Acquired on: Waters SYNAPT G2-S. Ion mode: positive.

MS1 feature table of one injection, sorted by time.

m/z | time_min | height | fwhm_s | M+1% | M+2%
170.977 | 0.42 | 2.4e2 | 22 | - | -
125.071 | 0.69 | 1.7e3 | 17 | - | -
164.071 | 0.83 | 2.0e3 | 17 | - | -
341.105 | 0.83 | 1.7e3 | 17 | - | -
158.913 | 0.83 | 1.5e3 | 15 | - | -
169.060 | 0.83 | 1.4e3 | 28 | - | -
204.086 | 0.83 | 1.4e3 | 15 | - | -
126.055 | 0.83 | 1.4e3 | 20 | - | -
242.100 | 0.83 | 1.3e3 | 12 | - | -
191.045 | 0.83 | 1.2e3 | 20 | - | -
126.091 | 0.83 | 1.1e3 | 25 | - | -
265.085 | 0.83 | 9.6e2 | 17 | - | -
390.135 | 0.83 | 7.5e2 | 20 | - | -
274.095 | 0.83 | 6.8e2 | 24 | - | -
179.047 | 0.83 | 6.7e2 | 17 | - | -
128.071 | 0.83 | 6.2e2 | 32 | - | -
209.056 | 0.89 | 2.0e3 | 17 | - | -
149.045 | 0.89 | 1.7e3 | 12 | - | -
124.051 | 0.89 | 1.7e3 | 12 | - | -
170.081 | 0.89 | 1.4e3 | 20 | - | -
299.933 | 0.89 | 1.3e3 | 12 | - | -
379.084 | 0.89 | 1.3e3 | 24 | - | -
350.931 | 0.89 | 1.1e3 | 20 | - | -
114.092 | 0.89 | 1.1e3 | 17 | - | -
250.093 | 0.89 | 1.0e3 | 12 | - | -
183.076 | 0.89 | 9.3e2 | 36 | - | -
146.118 | 0.89 | 8.6e2 | 20 | - | -
230.082 | 0.89 | 8.3e2 | 15 | - | -
332.113 | 0.89 | 7.2e2 | 15 | - | -
171.149 | 0.89 | 6.6e2 | 56 | - | -
245.076 | 0.89 | 6.3e2 | 20 | - | -
408.050 | 0.89 | 5.8e2 | 15 | - | -
124.039 | 0.89 | 5.2e2 | 20 | - | -
202.107 | 0.89 | 4.4e2 | 17 | - | -
313.064 | 0.95 | 2.0e3 | 15 | - | -
353.084 | 0.95 | 1.6e3 | 23 | - | -
186.991 | 0.95 | 1.2e3 | 16 | - | -
173.961 | 0.95 | 1.1e3 | 23 | - | -
261.988 | 0.95 | 7.8e2 | 15 | - | -
111.008 | 0.95 | 7.1e2 | 16 | - | -
199.961 | 0.95 | 7.1e2 | 16 | - | -
242.983 | 0.95 | 6.4e2 | 25 | - | -
261.008 | 0.95 | 4.6e2 | 28 | - | -
194.081 | 1.03 | 1.8e3 | 20 | - | -
172.097 | 1.03 | 1.7e3 | 25 | - | -
150.055 | 1.03 | 1.7e3 | 20 | - | -
231.144 | 1.03 | 1.7e3 | 16 | - | -
240.096 | 1.03 | 1.6e3 | 21 | - | -
163.087 | 1.03 | 1.6e3 | 20 | - | -
180.052 | 1.03 | 1.6e3 | 16 | - | -
168.029 | 1.03 | 1.4e3 | 20 | - | -
240.085 | 1.03 | 1.3e3 | 25 | - | -
222.074 | 1.03 | 1.2e3 | 20 | - | -
158.093 | 1.03 | 1.1e3 | 20 | - | -
177.066 | 1.03 | 1.0e3 | 20 | - | -
168.981 | 1.03 | 7.9e2 | 16 | - | -
124.992 | 1.03 | 7.6e2 | 20 | - | -
298.051 | 1.03 | 4.7e2 | 25 | - | -
162.077 | 1.03 | 4.0e2 | 16 | - | -
212.054 | 1.09 | 2.0e3 | 21 | - | -
303.070 | 1.09 | 1.8e3 | 20 | - | -
199.021 | 1.09 | 1.6e3 | 33 | - | -
101.060 | 1.09 | 1.5e3 | 16 | - | -
230.103 | 1.09 | 1.4e3 | 21 | - | -
149.021 | 1.09 | 1.3e3 | 28 | - | -
227.139 | 1.09 | 1.1e3 | 21 | - | -
184.096 | 1.09 | 1.1e3 | 28 | - | -
269.110 | 1.09 | 1.0e3 | 28 | - | -
236.017 | 1.09 | 1.0e3 | 20 | - | -
245.098 | 1.09 | 9.6e2 | 23 | - | -
148.061 | 1.09 | 7.2e2 | 28 | - | -
227.102 | 1.09 | 7.1e2 | 23 | - | -
267.078 | 1.09 | 7.0e2 | 16 | - | -
289.089 | 1.09 | 4.7e2 | 28 | - | -
191.037 | 1.16 | 2.0e3 | 13 | - | -
274.103 | 1.16 | 2.0e3 | 16 | - | -
169.097 | 1.16 | 1.8e3 | 21 | - | -
384.186 | 1.16 | 1.5e3 | 33 | - | -
213.087 | 1.16 | 1.5e3 | 20 | - | -
208.063 | 1.16 | 1.3e3 | 16 | - | -
113.964 | 1.16 | 1.2e3 | 53 | - | -
213.123 | 1.16 | 1.2e3 | 21 | - | -
228.085 | 1.16 | 8.4e2 | 31 | - | -
274.164 | 1.16 | 7.6e2 | 20 | - | -
123.091 | 1.16 | 7.0e2 | 13 | - | -
188.091 | 1.16 | 5.5e2 | 16 | - | -
142.123 | 1.16 | 4.5e2 | 16 | - | -
276.180 | 1.16 | 3.3e2 | 16 | - | -
288.121 | 1.22 | 2.0e3 | 23 | - | -
121.065 | 1.22 | 1.9e3 | 16 | - | -
149.071 | 1.22 | 1.6e3 | 16 | - | -
167.081 | 1.22 | 1.5e3 | 16 | - | -
182.045 | 1.22 | 1.2e3 | 16 | - | -
222.038 | 1.22 | 1.2e3 | 20 | - | -
253.115 | 1.22 | 1.1e3 | 24 | - | -
269.159 | 1.22 | 8.8e2 | 20 | - | -
366.175 | 1.22 | 7.9e2 | 13 | - | -
201.037 | 1.22 | 5.6e2 | 12 | - | -
125.986 | 1.22 | 5.6e2 | 36 | - | -
270.095 | 1.22 | 5.1e2 | 20 | - | -
151.039 | 1.22 | 4.4e2 | 25 | - | -
164.986 | 1.22 | 3.9e2 | 28 | - | -
142.966 | 1.22 | 3.9e2 | 23 | - | -
112.956 | 1.22 | 3.5e2 | 31 | - | -
164.107 | 1.30 | 1.6e3 | 23 | - | -
229.032 | 1.30 | 1.1e3 | 48 | - | -
196.059 | 1.30 | 9.9e2 | 15 | - | -
185.042 | 1.30 | 9.4e2 | 20 | - | -
141.959 | 1.30 | 5.2e2 | 48 | - | -
358.106 | 1.30 | 4.5e2 | 20 | - | -
144.992 | 1.30 | 4.0e2 | 28 | - | -
219.048 | 1.30 | 2.2e2 | 20 | - | -
143.082 | 1.36 | 1.9e3 | 12 | - | -
379.086 | 1.36 | 1.3e3 | 28 | - | -
261.095 | 1.36 | 8.7e2 | 40 | - | -
273.060 | 1.36 | 8.4e2 | 20 | - | -
242.013 | 1.36 | 7.7e2 | 20 | - | -
339.094 | 1.36 | 6.8e2 | 15 | - | -
143.002 | 1.36 | 5.1e2 | 23 | - | -
135.055 | 1.36 | 5.0e2 | 23 | - | -
140.046 | 1.36 | 3.4e2 | 24 | - | -
252.109 | 1.42 | 1.2e3 | 16 | - | -
166.122 | 1.42 | 1.1e3 | 12 | - | -
140.082 | 1.42 | 8.8e2 | 20 | - | -
236.940 | 1.42 | 3.7e2 | 33 | - | -
295.090 | 1.49 | 1.6e3 | 20 | - | -
359.037 | 1.49 | 1.5e3 | 12 | - | -
195.912 | 1.49 | 1.2e3 | 36 | - | -
136.048 | 1.49 | 5.9e2 | 20 | - | -
155.082 | 1.55 | 1.3e3 | 25 | - | -
137.988 | 1.63 | 1.1e3 | 44 | - | -
413.265 | 1.63 | 9.4e2 | 40 | - | -
144.066 | 1.69 | 1.5e3 | 16 | - | -
221.064 | 1.69 | 1.5e3 | 17 | - | -
124.076 | 1.77 | 1.6e3 | 25 | - | -
241.118 | 1.83 | 1.9e3 | 12 | - | -
140.071 | 1.83 | 1.9e3 | 50 | - | -
226.069 | 1.83 | 1.7e3 | 32 | - | -
339.068 | 1.83 | 1.7e3 | 37 | - | -
162.022 | 1.83 | 1.5e3 | 24 | - | -
356.134 | 1.83 | 1.4e3 | 12 | - | -
122.060 | 1.83 | 1.2e3 | 32 | - | -
200.071 | 1.89 | 1.8e3 | 36 | - | -
169.133 | 1.89 | 1.7e3 | 29 | - | -
236.128 | 1.89 | 1.7e3 | 24 | - | -
414.138 | 1.89 | 1.6e3 | 12 | - | -
288.087 | 1.89 | 1.6e3 | 33 | - | -
292.119 | 1.89 | 1.5e3 | 36 | - | -
413.105 | 1.89 | 1.4e3 | 33 | - | -
210.076 | 1.89 | 1.4e3 | 32 | - | -
147.092 | 1.89 | 1.3e3 | 24 | - | -
162.092 | 1.89 | 1.3e3 | 17 | - | -
193.097 | 1.89 | 1.3e3 | 24 | - | -
215.139 | 1.89 | 1.1e3 | 28 | - | -
244.097 | 1.97 | 1.9e3 | 25 | - | -
326.159 | 1.97 | 1.9e3 | 32 | - | -
453.100 | 1.97 | 1.9e3 | 41 | - | -
169.049 | 1.97 | 1.9e3 | 33 | - | -
109.065 | 1.97 | 1.9e3 | 17 | - | -
282.133 | 1.97 | 1.9e3 | 25 | - | -
145.064 | 1.97 | 1.8e3 | 49 | - | -
408.127 | 1.97 | 1.6e3 | 24 | - | -
208.133 | 1.97 | 1.6e3 | 29 | - | -
297.094 | 1.97 | 1.4e3 | 37 | - | -
291.133 | 1.97 | 1.4e3 | 33 | - | -
368.098 | 1.97 | 1.3e3 | 24 | - | -
165.018 | 1.97 | 1.2e3 | 24 | - | -
238.144 | 1.97 | 1.2e3 | 29 | - | -
212.128 | 1.97 | 1.1e3 | 32 | - | -
264.123 | 2.03 | 2.0e3 | 32 | - | -
437.105 | 2.03 | 1.9e3 | 32 | - | -
384.130 | 2.03 | 1.9e3 | 32 | - | -
249.124 | 2.03 | 1.6e3 | 20 | - | -
295.080 | 2.03 | 1.5e3 | 17 | - | -
222.076 | 2.03 | 1.5e3 | 48 | - | -
302.104 | 2.03 | 1.4e3 | 25 | - | -
285.091 | 2.03 | 1.4e3 | 24 | - | -
351.106 | 2.03 | 1.1e3 | 41 | - | -
246.113 | 2.11 | 2.0e3 | 25 | - | -
274.108 | 2.11 | 2.0e3 | 44 | - | -
211.096 | 2.11 | 1.8e3 | 29 | - | -
119.049 | 2.11 | 1.8e3 | 20 | - | -
279.094 | 2.11 | 1.7e3 | 170 | - | -
265.068 | 2.11 | 1.6e3 | 41 | - | -
267.083 | 2.11 | 1.5e3 | 49 | - | -
248.128 | 2.11 | 1.4e3 | 32 | - | -
406.111 | 2.11 | 1.3e3 | 34 | - | -
290.103 | 2.11 | 1.2e3 | 46 | - | -
133.065 | 2.11 | 1.2e3 | 29 | - | -
467.115 | 2.11 | 1.1e3 | 29 | - | -
209.044 | 2.17 | 1.7e3 | 29 | - | -
161.060 | 2.17 | 1.6e3 | 41 | - | -
269.098 | 2.17 | 1.3e3 | 41 | - | -
161.096 | 2.17 | 1.3e3 | 34 | - | -
231.064 | 2.25 | 1.9e3 | 29 | - | -
293.100 | 2.25 | 1.8e3 | 32 | - | -
421.110 | 2.37 | 1.9e3 | 34 | - | -
278.139 | 2.45 | 1.7e3 | 49 | - | -
323.111 | 2.45 | 1.5e3 | 17 | - | -
179.107 | 2.45 | 9.7e2 | 57 | - | -
351.141 | 2.45 | 8.8e2 | 36 | - | -
291.122 | 2.45 | 8.1e2 | 44 | - | -
449.106 | 2.50 | 1.6e3 | 34 | - | -
203.070 | 2.50 | 1.5e3 | 32 | - | -
277.106 | 2.50 | 1.4e3 | 36 | - | -
433.110 | 2.50 | 1.1e3 | 45 | - | -
304.155 | 2.50 | 8.0e2 | 25 | - | -
247.057 | 2.50 | 6.2e2 | 20 | - | -
305.100 | 2.58 | 1.8e3 | 28 | - | -
105.070 | 2.58 | 1.7e3 | 61 | - | -
121.101 | 2.58 | 1.4e3 | 49 | - | -
279.122 | 2.58 | 1.1e3 | 60 | - | -
419.094 | 2.58 | 1.1e3 | 52 | - | -
255.081 | 2.58 | 1.0e3 | 33 | - | -
453.172 | 2.58 | 9.4e2 | 40 | - | -
435.128 | 2.58 | 9.1e2 | 33 | - | -
373.146 | 2.64 | 1.8e3 | 52 | - | -
317.100 | 2.64 | 1.8e3 | 25 | - | -
237.111 | 2.64 | 1.1e3 | 49 | - | -
339.142 | 2.64 | 7.3e2 | 32 | - | -
173.096 | 2.72 | 1.5e3 | 15 | - | -
147.117 | 2.72 | 8.6e2 | 33 | - | -
119.086 | 2.78 | 1.3e3 | 61 | - | -
103.054 | 2.78 | 1.2e3 | 37 | - | -
133.065 | 2.78 | 1.2e3 | 28 | - | -
163.112 | 2.78 | 1.1e3 | 25 | - | -
217.122 | 2.78 | 9.3e2 | 57 | - | -
117.070 | 2.78 | 9.1e2 | 45 | - | -
177.128 | 2.78 | 8.0e2 | 24 | - | -
245.117 | 2.78 | 7.6e2 | 44 | - | -
234.115 | 2.78 | 4.4e2 | 48 | - | -
189.091 | 2.84 | 2.0e3 | 57 | - | -
307.115 | 2.84 | 1.9e3 | 50 | - | -
219.101 | 2.84 | 1.9e3 | 35 | - | -
157.101 | 2.84 | 1.8e3 | 25 | - | -
141.070 | 2.84 | 1.6e3 | 40 | - | -
128.062 | 2.84 | 1.5e3 | 28 | - | -
159.117 | 2.84 | 1.4e3 | 24 | - | -
215.107 | 2.84 | 1.2e3 | 20 | - | -
205.123 | 2.84 | 6.3e2 | 48 | - | -
312.122 | 2.84 | 5.6e2 | 28 | - | -
235.095 | 2.92 | 1.9e3 | 66 | - | -
293.149 | 2.92 | 1.5e3 | 52 | - | -
109.101 | 2.92 | 6.0e2 | 85 | - | -
343.137 | 2.98 | 1.9e3 | 20 | - | -
451.159 | 2.98 | 7.1e2 | 32 | - | -
297.130 | 2.98 | 6.1e2 | 21 | - | -
252.125 | 3.06 | 1.4e3 | 40 | - | -
405.116 | 3.06 | 1.1e3 | 57 | - | -
469.167 | 3.06 | 1.1e3 | 53 | - | -
235.133 | 3.06 | 1.0e3 | 32 | - | -
464.159 | 3.06 | 1.0e3 | 33 | - | -
287.125 | 3.06 | 9.7e2 | 33 | - | -
253.143 | 3.06 | 7.0e2 | 80 | - | -
287.200 | 3.12 | 1.9e3 | 20 | - | -
302.142 | 3.12 | 1.7e3 | 12 | - | -
315.122 | 3.12 | 9.0e2 | 28 | - | -
348.148 | 3.12 | 7.9e2 | 28 | - | -
159.081 | 3.12 | 4.3e2 | 56 | - | -
119.049 | 3.20 | 2.0e3 | 20 | - | -
195.101 | 3.20 | 1.5e3 | 12 | - | -
286.108 | 3.20 | 7.7e2 | 28 | - | -
215.126 | 3.20 | 4.6e2 | 52 | - | -
146.060 | 3.25 | 1.2e3 | 20 | - | -
374.254 | 3.25 | 1.0e3 | 28 | - | -
275.128 | 3.25 | 9.6e2 | 25 | - | -
175.112 | 3.25 | 9.1e2 | 73 | - | -
151.112 | 3.25 | 6.6e2 | 53 | - | -
226.114 | 3.31 | 6.4e2 | 45 | - | -
319.116 | 3.31 | 5.7e2 | 28 | - | -
229.141 | 3.39 | 1.8e3 | 28 | - | -
269.137 | 3.39 | 1.7e3 | 28 | - | -
279.158 | 3.39 | 1.4e3 | 23 | - | -
225.124 | 3.39 | 1.4e3 | 16 | - | -
473.199 | 3.39 | 1.2e3 | 36 | - | -
291.120 | 3.39 | 1.1e3 | 25 | - | -
448.252 | 3.39 | 1.1e3 | 28 | - | -
123.117 | 3.39 | 6.4e2 | 81 | - | -
287.147 | 3.45 | 1.7e3 | 32 | - | -
247.099 | 3.45 | 1.5e3 | 36 | - | -
162.055 | 3.45 | 9.7e2 | 16 | - | -
263.127 | 3.45 | 7.5e2 | 16 | - | -
220.112 | 3.45 | 4.1e2 | 45 | - | -
233.154 | 3.45 | 4.1e2 | 28 | - | -
125.060 | 3.45 | 3.4e2 | 40 | - | -
305.186 | 3.53 | 1.3e3 | 28 | - | -
126.971 | 3.53 | 1.3e3 | 81 | - | -
112.956 | 3.53 | 8.5e2 | 204 | - | -
301.074 | 3.53 | 6.7e2 | 93 | - | -
257.080 | 3.53 | 5.7e2 | 32 | - | -
102.013 | 3.53 | 4.9e2 | 140 | - | -
311.088 | 3.53 | 4.3e2 | 36 | - | -
393.114 | 3.53 | 4.1e2 | 25 | - | -
470.179 | 3.53 | 3.5e2 | 28 | - | -
180.067 | 3.53 | 3.4e2 | 28 | - | -
219.063 | 3.59 | 1.5e3 | 12 | - | -
450.174 | 3.59 | 1.4e3 | 28 | - | -
215.069 | 3.59 | 1.1e3 | 20 | - | -
303.128 | 3.59 | 1.0e3 | 23 | - | -
195.100 | 3.59 | 7.2e2 | 40 | - | -
185.024 | 3.59 | 6.0e2 | 21 | - | -
427.154 | 3.59 | 4.8e2 | 23 | - | -
274.144 | 3.59 | 2.7e2 | 23 | - | -
140.068 | 3.67 | 1.9e3 | 68 | - | -
367.136 | 3.67 | 1.8e3 | 43 | - | -
119.049 | 3.67 | 1.5e3 | 20 | - | -
175.074 | 3.67 | 1.4e3 | 25 | - | -
255.120 | 3.67 | 1.2e3 | 15 | - | -
167.072 | 3.67 | 8.9e2 | 28 | - | -
110.976 | 3.67 | 6.9e2 | 23 | - | -
369.116 | 3.67 | 4.7e2 | 20 | - | -
305.137 | 3.67 | 4.4e2 | 33 | - | -
214.986 | 3.67 | 3.7e2 | 28 | - | -
189.091 | 3.72 | 1.8e3 | 25 | - | -
203.107 | 3.72 | 1.7e3 | 20 | - | -
221.118 | 3.72 | 1.3e3 | 16 | - | -
401.140 | 3.72 | 1.2e3 | 33 | - | -
171.100 | 3.72 | 5.3e2 | 64 | - | -
329.097 | 3.72 | 3.7e2 | 28 | - | -
145.930 | 3.72 | 3.1e2 | 48 | - | -
477.136 | 3.78 | 1.9e3 | 20 | - | -
305.100 | 3.78 | 1.6e3 | 28 | - | -
473.199 | 3.78 | 1.4e3 | 15 | - | -
141.959 | 3.78 | 1.4e3 | 217 | - | -
355.174 | 3.78 | 1.2e3 | 20 | - | -
271.151 | 3.78 | 1.2e3 | 61 | - | -
191.941 | 3.78 | 1.1e3 | 107 | - | -
205.122 | 3.78 | 6.7e2 | 28 | - | -
289.104 | 3.78 | 6.5e2 | 20 | - | -
156.042 | 3.78 | 4.6e2 | 71 | - | -
261.130 | 3.78 | 3.6e2 | 40 | - | -
159.115 | 3.78 | 3.5e2 | 36 | - | -
287.089 | 3.78 | 3.2e2 | 32 | - | -
217.086 | 3.86 | 1.8e3 | 16 | - | -
113.986 | 3.86 | 1.4e3 | 12 | - | -
443.152 | 3.86 | 1.3e3 | 25 | - | -
410.145 | 3.86 | 1.1e3 | 16 | - | -
153.069 | 3.86 | 8.7e2 | 28 | - | -
225.123 | 3.86 | 6.9e2 | 35 | - | -
391.138 | 3.86 | 4.0e2 | 32 | - | -
423.127 | 3.92 | 1.5e3 | 16 | - | -
273.076 | 3.92 | 6.3e2 | 33 | - | -
303.084 | 3.92 | 3.0e2 | 51 | - | -
105.034 | 4.00 | 6.5e2 | 32 | - | -
179.106 | 4.00 | 4.1e2 | 33 | - | -
237.936 | 4.00 | 2.9e2 | 51 | - | -
142.966 | 4.05 | 9.7e2 | 205 | - | -
399.161 | 4.13 | 1.9e3 | 20 | - | -
358.223 | 4.13 | 1.4e3 | 15 | - | -
182.058 | 4.13 | 1.0e3 | 15 | - | -
310.166 | 4.13 | 7.9e2 | 20 | - | -
179.917 | 4.13 | 3.4e2 | 145 | - | -
289.108 | 4.13 | 3.1e2 | 56 | - | -
309.181 | 4.13 | 3.1e2 | 20 | - | -
431.134 | 4.19 | 1.3e3 | 32 | - | -
473.199 | 4.19 | 1.1e3 | 20 | - | -
363.217 | 4.19 | 8.6e2 | 20 | - | -
268.096 | 4.19 | 6.7e2 | 51 | - | -
167.107 | 4.25 | 1.9e3 | 15 | - | -
221.115 | 4.25 | 1.8e3 | 12 | - | -
185.117 | 4.25 | 1.6e3 | 15 | - | -
215.127 | 4.25 | 1.4e3 | 23 | - | -
414.269 | 4.25 | 6.1e2 | 108 | - | -
181.073 | 4.25 | 4.8e2 | 56 | - | -
317.136 | 4.25 | 2.5e2 | 33 | - | -
413.140 | 4.33 | 1.6e3 | 28 | - | -
159.118 | 4.33 | 1.4e3 | 28 | - | -
199.148 | 4.33 | 1.3e3 | 25 | - | -
245.154 | 4.33 | 1.2e3 | 25 | - | -
143.086 | 4.33 | 8.7e2 | 36 | - | -
283.116 | 4.33 | 8.1e2 | 28 | - | -
197.133 | 4.33 | 8.0e2 | 48 | - | -
229.156 | 4.33 | 7.3e2 | 25 | - | -
317.099 | 4.33 | 6.8e2 | 28 | - | -
157.101 | 4.33 | 6.4e2 | 25 | - | -
232.998 | 4.33 | 5.6e2 | 36 | - | -
307.154 | 4.33 | 5.5e2 | 25 | - | -
138.055 | 4.33 | 5.2e2 | 23 | - | -
281.136 | 4.33 | 3.9e2 | 20 | - | -
201.127 | 4.33 | 3.0e2 | 25 | - | -
209.116 | 4.39 | 1.9e3 | 16 | - | -
153.127 | 4.39 | 1.8e3 | 16 | - | -
275.127 | 4.39 | 1.7e3 | 16 | - | -
247.133 | 4.39 | 1.5e3 | 28 | - | -
399.163 | 4.39 | 1.0e3 | 53 | - | -
249.147 | 4.39 | 6.4e2 | 32 | - | -
229.088 | 4.39 | 6.3e2 | 48 | - | -
131.951 | 4.39 | 6.3e2 | 180 | - | -
231.137 | 4.39 | 5.4e2 | 44 | - | -
141.018 | 4.39 | 3.6e2 | 28 | - | -
253.141 | 4.47 | 1.9e3 | 28 | - | -
445.145 | 4.47 | 1.2e3 | 20 | - | -
301.161 | 4.47 | 1.2e3 | 21 | - | -
199.021 | 4.47 | 1.1e3 | 20 | - | -
195.139 | 4.47 | 1.1e3 | 13 | - | -
177.127 | 4.47 | 8.7e2 | 25 | - | -
273.111 | 4.47 | 8.4e2 | 81 | - | -
110.009 | 4.47 | 4.1e2 | 132 | - | -
175.149 | 4.47 | 3.1e2 | 48 | - | -
461.111 | 4.47 | 3.0e2 | 16 | - | -
